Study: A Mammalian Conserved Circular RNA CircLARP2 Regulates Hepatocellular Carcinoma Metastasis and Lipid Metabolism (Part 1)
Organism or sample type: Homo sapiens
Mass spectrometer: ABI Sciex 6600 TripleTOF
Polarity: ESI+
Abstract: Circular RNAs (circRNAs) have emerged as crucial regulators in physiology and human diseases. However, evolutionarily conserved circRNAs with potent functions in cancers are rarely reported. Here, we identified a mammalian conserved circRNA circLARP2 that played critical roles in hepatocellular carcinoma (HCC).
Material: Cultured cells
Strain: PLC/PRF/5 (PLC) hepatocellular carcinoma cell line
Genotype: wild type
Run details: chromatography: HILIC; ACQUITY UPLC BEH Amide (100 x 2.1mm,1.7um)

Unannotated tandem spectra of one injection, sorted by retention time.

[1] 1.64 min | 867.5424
88.069	0.16
88.076	0.08
118.082	0.08
228.228	0.08
242.238	0.16
242.253	0.25
272.253	0.08
290.265	0.16
290.281	0.08
780.070	0.08
782.553	0.97
782.588	0.74
782.655	0.08
809.576	0.16
809.600	0.08
867.550	1.00

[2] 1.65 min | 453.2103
61.013	0.08
75.022	0.08
89.057	0.08
133.079	0.04
134.091	0.08
136.064	1.00
453.210	0.92

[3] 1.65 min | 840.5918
184.076	0.18
755.505	0.18
755.528	0.09
755.567	0.18
781.467	0.09
781.526	0.18
781.554	0.18
782.536	0.18
782.560	0.18
782.607	0.09
840.593	1.00

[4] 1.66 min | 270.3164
41.040	0.50
43.053	1.00
43.058	0.50
57.070	1.00
69.067	0.50
71.081	1.00
134.058	1.00
173.060	0.50

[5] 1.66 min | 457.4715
200.190	0.05
200.198	0.05
212.240	0.05
228.226	0.89
228.239	0.38
228.251	0.11
256.259	1.00
284.305	0.11
312.311	0.05
399.033	0.05

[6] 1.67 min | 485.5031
200.200	0.03
228.224	0.06
228.237	0.05
256.257	1.00
284.293	0.05
400.014	0.03

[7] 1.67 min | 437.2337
89.061	0.02
109.099	0.02
437.235	1.00

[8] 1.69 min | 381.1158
81.053	0.40
133.104	0.21
134.055	1.00
134.093	0.21
145.107	0.21
152.069	0.40
173.131	0.21
229.195	0.21
237.080	0.40
249.077	0.21
279.068	0.21
279.089	0.21
307.074	1.00
307.088	0.40
338.103	0.21

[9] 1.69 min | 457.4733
70.061	0.03
200.199	0.08
228.235	1.00
256.258	0.77
284.278	0.03
284.299	0.05
399.026	0.05
399.043	0.03
400.040	0.03

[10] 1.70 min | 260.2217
67.057	0.50
69.067	0.25
70.061	0.25
72.078	0.25
81.067	0.25
86.095	0.50
88.072	0.50
102.082	0.25
106.083	0.25
129.105	0.25
143.123	0.25
144.067	1.00
242.201	0.50
242.223	0.25
260.225	0.75

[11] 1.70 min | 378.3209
87.041	0.25
134.078	0.25
272.253	1.00
316.259	0.50
316.279	0.25
330.319	0.25

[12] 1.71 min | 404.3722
87.042	0.25
131.073	0.25
312.301	0.25
312.333	1.00
404.368	0.75

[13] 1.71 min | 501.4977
136.057	0.25
228.214	0.25
228.233	0.25
256.246	0.25
256.260	0.50
300.020	0.25
501.495	1.00

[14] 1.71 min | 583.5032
583.255	1.00

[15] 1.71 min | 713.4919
136.054	0.50
298.098	0.50
299.086	0.50
572.460	0.50
654.398	1.00
654.416	0.50
654.444	0.50

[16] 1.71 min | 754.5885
86.089	0.09
86.097	0.18
146.978	0.18
146.985	0.09
184.082	0.18
363.264	0.09
549.509	0.09
571.451	0.35
571.488	0.18
613.516	0.35
613.541	0.09
695.441	0.73
695.463	1.00
752.180	0.09

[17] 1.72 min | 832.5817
170.088	0.02
184.072	0.54
281.060	0.02
355.073	0.02
773.445	0.02
773.511	0.03
830.004	0.02
832.572	1.00

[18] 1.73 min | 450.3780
88.075	0.06
152.068	0.06
184.091	0.06
300.281	0.12
344.318	0.24
388.325	0.06
433.225	0.06
450.376	1.00

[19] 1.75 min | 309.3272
59.051	0.20
148.118	0.20
309.328	1.00

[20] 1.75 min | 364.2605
58.063	0.33
70.067	0.33
89.060	1.00
266.276	0.67

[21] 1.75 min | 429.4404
85.024	0.33
200.191	0.33
200.204	1.00
228.231	0.67
256.260	1.00
257.102	0.33
326.297	0.33

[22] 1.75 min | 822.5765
184.066	1.00
185.076	0.50
639.448	0.25
763.434	0.25
763.457	0.50
763.515	0.50
812.558	0.50
812.594	0.25
812.654	0.25

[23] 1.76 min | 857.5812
184.072	0.50
756.542	0.50
798.515	1.00

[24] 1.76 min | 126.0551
56.051	0.50
70.062	0.50
81.043	1.00
81.049	0.50
98.075	0.50
98.083	0.50

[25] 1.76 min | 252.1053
43.023	0.33
59.046	0.67
88.042	0.33
127.957	0.33
136.065	1.00
148.010	0.33
148.022	0.33

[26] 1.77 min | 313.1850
91.052	0.50
136.057	1.00
172.089	0.50

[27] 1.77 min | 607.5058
83.083	1.00
107.077	1.00
279.251	1.00
279.272	1.00
495.255	1.00

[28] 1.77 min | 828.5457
754.517	0.10
754.560	0.10
769.447	0.20
769.490	0.30
811.484	0.20
828.542	1.00

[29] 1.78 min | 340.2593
72.091	0.33
81.068	0.33
84.087	0.67
97.103	0.33
105.037	0.33
114.097	0.33
209.160	0.67
209.176	0.67
227.168	0.67
322.240	0.67
322.253	1.00

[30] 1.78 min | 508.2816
44.044	0.20
44.052	0.40
89.064	1.00
104.100	0.20
133.089	0.20
181.027	0.20
360.028	0.20
367.266	0.40
367.295	0.40
490.158	0.20

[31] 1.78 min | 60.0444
42.036	0.18
43.020	1.00
44.018	0.06
45.026	0.02
60.047	0.03

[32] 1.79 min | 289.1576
168.977	1.00

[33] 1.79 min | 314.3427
57.068	0.29
70.061	0.14
130.057	0.14
136.059	0.29
243.089	0.14
251.063	0.14
258.229	0.14
296.322	0.14
314.340	1.00

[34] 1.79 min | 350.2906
89.060	0.50
151.093	0.50
200.190	1.00
244.214	1.00
288.226	0.50
288.259	1.00
288.276	0.50
332.286	0.50

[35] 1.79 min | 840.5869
184.070	0.33
755.528	0.67
755.543	0.33
781.460	0.33
781.507	0.67
781.530	0.33
782.564	1.00
782.595	0.67
832.550	0.33
832.603	0.67

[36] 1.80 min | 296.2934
59.043	0.16
87.046	0.16
101.053	0.16
136.060	1.00
136.078	0.16
138.048	0.16
149.029	0.16
179.992	0.33
207.993	0.33
225.067	0.16

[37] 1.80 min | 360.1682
88.020	1.00
95.088	0.50
116.052	1.00
116.069	0.50
118.056	0.50
197.981	0.50
199.094	0.50
199.108	1.00
200.077	0.50
225.988	0.50
243.098	1.00
244.083	0.50
244.100	0.50
256.250	0.50
268.311	0.50

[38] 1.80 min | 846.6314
89.061	0.11
184.068	0.33
459.276	0.11
787.462	0.22
787.493	0.11
846.622	1.00

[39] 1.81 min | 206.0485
42.031	0.50
58.993	1.00
72.041	0.50
83.062	0.50
86.986	1.00
88.040	0.50
100.023	1.00
119.021	0.50
132.045	0.50
147.079	0.50
160.042	0.50

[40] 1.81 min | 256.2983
43.052	0.67
45.034	0.67
57.073	0.33
71.087	0.33
84.048	0.33
88.076	1.00
89.059	0.67
112.048	0.33
154.060	0.33
241.115	0.33
